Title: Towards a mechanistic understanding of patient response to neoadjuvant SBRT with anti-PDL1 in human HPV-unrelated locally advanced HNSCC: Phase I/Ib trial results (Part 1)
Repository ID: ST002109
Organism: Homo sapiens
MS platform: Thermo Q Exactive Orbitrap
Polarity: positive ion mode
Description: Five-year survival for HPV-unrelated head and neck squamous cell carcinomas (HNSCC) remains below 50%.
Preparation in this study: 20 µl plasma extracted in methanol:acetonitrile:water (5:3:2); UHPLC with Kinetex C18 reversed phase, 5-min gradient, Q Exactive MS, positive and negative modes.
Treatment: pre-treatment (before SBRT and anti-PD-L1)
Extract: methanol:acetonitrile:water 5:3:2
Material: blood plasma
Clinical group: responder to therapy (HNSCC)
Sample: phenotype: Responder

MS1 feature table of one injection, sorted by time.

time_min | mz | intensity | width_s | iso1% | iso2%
4.04 | 173.078 | 1.9e5 | 22 | - | -
4.04 | 201.991 | 1.8e5 | 11 | - | -
4.04 | 94.547 | 1.5e5 | 6 | - | -
4.04 | 610.183 | 1.5e5 | 23 | 47 | -
4.04 | 165.994 | 1.2e5 | 9 | - | -
4.04 | 233.138 | 1.1e5 | 6 | - | -
4.04 | 241.104 | 9.9e4 | 23 | - | -
4.04 | 132.004 | 8.3e4 | 18 | - | -
4.04 | 537.147 | 8.0e4 | 6 | - | -
4.04 | 85.040 | 6.1e4 | 14 | - | -
4.04 | 127.972 | 6.0e4 | 16 | - | -
4.04 | 112.087 | 5.9e4 | 2 | - | -
4.04 | 138.480 | 5.5e4 | 4 | - | -
4.04 | 225.986 | 4.7e4 | 2 | - | -
4.04 | 171.959 | 4.3e4 | 3 | - | -
4.04 | 109.076 | 3.8e4 | 5 | - | -
4.05 | 536.165 | 2.6e5 | 23 | 42 | 28
4.05 | 656.225 | 1.6e5 | 15 | - | -
4.05 | 583.207 | 1.3e5 | 14 | - | -
4.05 | 177.087 | 9.5e4 | 16 | - | -
4.05 | 331.915 | 9.3e4 | 11 | - | -
4.05 | 485.112 | 7.7e4 | 17 | - | -
4.05 | 201.972 | 5.2e4 | 7 | - | -
4.05 | 200.033 | 5.1e4 | 6 | - | -
4.05 | 309.130 | 4.9e4 | 13 | - | -
4.05 | 159.006 | 4.8e4 | 4 | - | -
4.06 | 215.984 | 9.1e4 | 8 | - | -
4.06 | 121.040 | 4.2e4 | 4 | - | -
4.06 | 162.076 | 4.0e4 | 3 | - | -
4.06 | 194.975 | 3.5e4 | 4 | - | -
4.07 | 98.985 | 1.5e5 | 36 | - | -
4.07 | 149.071 | 7.1e4 | 23 | - | -
4.07 | 194.117 | 5.5e4 | 16 | - | -
4.07 | 156.077 | 4.8e4 | 3 | - | -
4.07 | 168.102 | 4.0e4 | 2 | - | -
4.07 | 559.130 | 6.8e4 | 15 | - | -
4.07 | 82.639 | 5.9e4 | 2 | - | -
4.07 | 83.487 | 5.5e4 | 2 | - | -
4.07 | 112.062 | 4.3e4 | 25 | - | -
4.07 | 142.962 | 4.2e4 | 3 | - | -
4.07 | 510.185 | 4.2e4 | 3 | - | -
4.08 | 115.087 | 3.6e4 | 5 | - | -
4.08 | 161.050 | 6.4e4 | 19 | - | -
4.08 | 328.983 | 5.2e4 | 5 | - | -
4.12 | 171.138 | 3.5e4 | 1 | - | -
4.12 | 219.976 | 3.4e4 | 2 | - | -
4.13 | 156.984 | 8.5e4 | 19 | - | -
4.13 | 186.930 | 2.7e4 | 3 | - | -
4.13 | 659.834 | 5.3e4 | 11 | - | -
4.13 | 159.006 | 3.9e4 | 15 | - | -
4.13 | 142.967 | 2.5e4 | 2 | - | -
4.14 | 209.153 | 3.0e4 | 5 | - | -
4.15 | 297.242 | 3.3e4 | 9 | - | -
4.16 | 131.035 | 3.4e4 | 3 | - | -
4.16 | 429.088 | 3.0e4 | 5 | - | -
4.16 | 83.050 | 3.0e4 | 3 | - | -
4.16 | 112.520 | 1.1e5 | 8 | - | -
4.16 | 411.093 | 5.6e4 | 22 | - | -
4.16 | 132.066 | 4.5e4 | 7 | - | -
4.16 | 229.012 | 4.4e4 | 5 | - | -
4.16 | 201.976 | 4.3e4 | 3 | - | -
4.16 | 521.136 | 4.1e4 | 41 | - | -
4.16 | 241.002 | 3.7e4 | 4 | - | -
4.16 | 224.996 | 3.6e4 | 5 | - | -
4.16 | 204.086 | 3.6e4 | 19 | - | -
4.16 | 70.041 | 3.5e4 | 19 | - | -
4.16 | 196.126 | 3.4e4 | 36 | - | -
4.16 | 209.946 | 3.4e4 | 4 | - | -
4.16 | 130.123 | 3.1e4 | 3 | - | -
4.16 | 166.050 | 3.0e4 | 4 | - | -
4.16 | 268.978 | 2.9e4 | 4 | - | -
4.16 | 109.076 | 2.9e4 | 3 | - | -
4.17 | 667.176 | 3.9e4 | 18 | - | -
4.17 | 195.138 | 3.2e4 | 5 | - | -
4.17 | 83.041 | 3.0e4 | 4 | - | -
4.17 | 190.071 | 1.8e5 | 28 | - | -
4.17 | 199.975 | 1.4e5 | 4 | - | -
4.17 | 190.993 | 7.6e4 | 23 | - | -
4.17 | 184.003 | 5.2e4 | 2 | - | -
4.17 | 658.224 | 3.6e4 | 34 | - | -
4.17 | 142.961 | 3.4e4 | 7 | - | -
4.17 | 197.153 | 3.1e4 | 3 | - | -
4.17 | 685.204 | 3.0e4 | 3 | - | -
4.18 | 174.128 | 3.6e4 | 34 | - | -
4.18 | 612.160 | 3.1e4 | 10 | - | -
4.18 | 521.117 | 2.7e4 | 5 | - | -
4.19 | 113.108 | 6.6e4 | 25 | - | -
4.19 | 301.141 | 3.3e4 | 38 | - | -
4.19 | 374.098 | 2.7e4 | 4 | - | -
4.19 | 183.102 | 2.6e4 | 4 | - | -
4.20 | 332.206 | 3.7e4 | 24 | - | -
4.20 | 183.138 | 2.9e4 | 4 | - | -
4.20 | 143.081 | 2.9e4 | 6 | - | -
4.22 | 99.014 | 1.7e5 | 7 | - | -
4.22 | 115.095 | 4.1e4 | 33 | - | -
4.22 | 115.087 | 3.0e4 | 6 | - | -
4.22 | 121.040 | 2.7e4 | 3 | - | -
4.23 | 138.480 | 2.9e4 | 3 | - | -
4.23 | 80.025 | 2.8e4 | 3 | - | -
4.23 | 71.061 | 2.9e4 | 7 | - | -
4.23 | 235.133 | 2.7e4 | 5 | - | -
4.25 | 162.998 | 8.6e4 | 27 | - | -
4.25 | 90.009 | 6.5e4 | 3 | - | -
4.25 | 201.972 | 3.7e4 | 8 | - | -
4.25 | 137.071 | 2.9e4 | 4 | - | -
4.25 | 200.128 | 2.8e4 | 3 | - | -
4.25 | 207.985 | 2.7e4 | 4 | - | -
4.26 | 169.046 | 2.6e4 | 3 | - | -
4.27 | 342.015 | 3.4e4 | 3 | - | -
4.27 | 539.145 | 3.1e4 | 9 | - | -
4.27 | 82.023 | 2.9e4 | 4 | - | -
4.27 | 730.244 | 3.1e4 | 3 | - | -
4.28 | 171.006 | 3.0e4 | 10 | - | -
4.28 | 253.216 | 2.8e4 | 9 | - | -
4.28 | 184.097 | 2.6e4 | 6 | - | -
4.28 | 521.118 | 2.6e4 | 10 | - | -
4.28 | 129.102 | 2.5e4 | 4 | - | -
4.28 | 309.131 | 2.8e4 | 3 | - | -
4.28 | 297.242 | 2.7e4 | 7 | - | -
4.29 | 107.071 | 2.4e4 | 4 | - | -
4.30 | 106.050 | 2.8e4 | 7 | - | -
4.31 | 214.122 | 2.8e4 | 4 | - | -
4.32 | 80.025 | 3.1e4 | 5 | - | -
4.34 | 230.982 | 2.5e4 | 5 | - | -
4.34 | 447.099 | 2.5e4 | 5 | - | -
4.34 | 332.119 | 2.1e4 | 3 | - | -
4.34 | 167.977 | 3.8e4 | 8 | - | -
4.34 | 83.038 | 2.9e4 | 6 | - | -
4.34 | 429.088 | 2.8e4 | 9 | - | -
4.34 | 174.112 | 2.6e4 | 13 | - | -
4.34 | 197.117 | 2.4e4 | 7 | - | -
4.34 | 169.046 | 2.4e4 | 3 | - | -
4.34 | 73.066 | 2.3e4 | 3 | - | -
4.34 | 211.169 | 2.2e4 | 3 | - | -
4.34 | 281.247 | 2.1e4 | 3 | - | -
4.35 | 200.128 | 2.6e4 | 5 | - | -
4.35 | 175.087 | 2.9e4 | 4 | - | -
4.35 | 207.033 | 2.4e4 | 3 | - | -
4.37 | 236.998 | 2.6e4 | 10 | - | -
4.38 | 99.014 | 1.1e5 | 15 | - | -
4.38 | 88.113 | 3.1e4 | 5 | - | -
4.39 | 130.077 | 3.0e4 | 17 | - | -
4.39 | 127.058 | 2.3e4 | 4 | - | -
4.40 | 172.206 | 2.3e4 | 5 | - | -
4.41 | 369.351 | 4.3e4 | 11 | - | -
4.41 | 171.076 | 2.4e4 | 5 | - | -
4.42 | 182.092 | 2.5e4 | 3 | - | -
4.45 | 150.077 | 2.8e4 | 14 | - | -
4.45 | 196.097 | 2.7e4 | 6 | - | -
4.45 | 141.102 | 2.7e4 | 10 | - | -
4.45 | 129.102 | 2.1e4 | 3 | - | -
4.46 | 201.972 | 2.7e4 | 8 | - | -
4.47 | 200.128 | 2.4e4 | 3 | - | -
4.47 | 125.964 | 2.3e4 | 2 | - | -
4.47 | 429.088 | 2.3e4 | 4 | - | -
4.47 | 237.221 | 2.1e4 | 4 | - | -
4.47 | 150.091 | 2.4e4 | 4 | - | -
4.47 | 198.001 | 2.3e4 | 2 | - | -
4.47 | 159.065 | 2.1e4 | 4 | - | -
4.49 | 174.112 | 2.3e4 | 5 | - | -
4.50 | 182.092 | 2.8e4 | 18 | - | -
4.50 | 153.055 | 2.5e4 | 12 | - | -
4.50 | 175.086 | 2.5e4 | 5 | - | -
4.50 | 287.980 | 2.4e4 | 3 | - | -
4.50 | 253.216 | 2.3e4 | 2 | - | -
4.50 | 146.060 | 2.2e4 | 2 | - | -
4.51 | 129.055 | 1.7e5 | 13 | - | -
4.51 | 482.154 | 3.0e4 | 8 | - | -
4.51 | 177.980 | 3.0e4 | 6 | - | -
4.51 | 159.006 | 2.9e4 | 4 | - | -
4.51 | 196.097 | 2.9e4 | 13 | - | -
4.51 | 70.041 | 2.8e4 | 15 | - | -
4.51 | 357.066 | 2.8e4 | 4 | - | -
4.51 | 85.048 | 2.5e4 | 4 | - | -
4.51 | 172.206 | 2.4e4 | 5 | - | -
4.52 | 186.112 | 2.1e4 | 6 | - | -
4.53 | 75.101 | 2.8e4 | 9 | - | -
4.53 | 90.977 | 2.7e4 | 6 | - | -
4.53 | 168.123 | 2.5e4 | 8 | - | -
4.55 | 182.058 | 2.5e4 | 2 | - | -
4.55 | 108.056 | 2.3e4 | 3 | - | -
4.55 | 521.117 | 2.3e4 | 3 | - | -
4.55 | 129.102 | 2.2e4 | 4 | - | -
4.56 | 237.221 | 2.4e4 | 5 | - | -
4.57 | 110.522 | 1.3e5 | 2 | - | -
4.57 | 143.081 | 3.1e4 | 21 | - | -
4.57 | 106.050 | 2.5e4 | 8 | - | -
4.57 | 193.122 | 2.5e4 | 4 | - | -
4.57 | 179.107 | 2.3e4 | 26 | - | -
4.57 | 224.128 | 2.1e4 | 6 | - | -
4.57 | 88.113 | 2.9e4 | 17 | - | -
4.59 | 108.518 | 4.6e4 | 35 | - | -
4.59 | 175.086 | 2.5e4 | 3 | - | -
4.59 | 187.133 | 2.5e4 | 23 | - | -
4.59 | 201.972 | 2.5e4 | 5 | - | -
4.59 | 129.074 | 2.1e4 | 4 | - | -
4.60 | 129.055 | 1.3e5 | 4 | - | -
4.60 | 200.128 | 2.4e4 | 6 | - | -
4.60 | 81.034 | 2.2e4 | 3 | - | -
4.60 | 200.092 | 2.0e4 | 5 | - | -
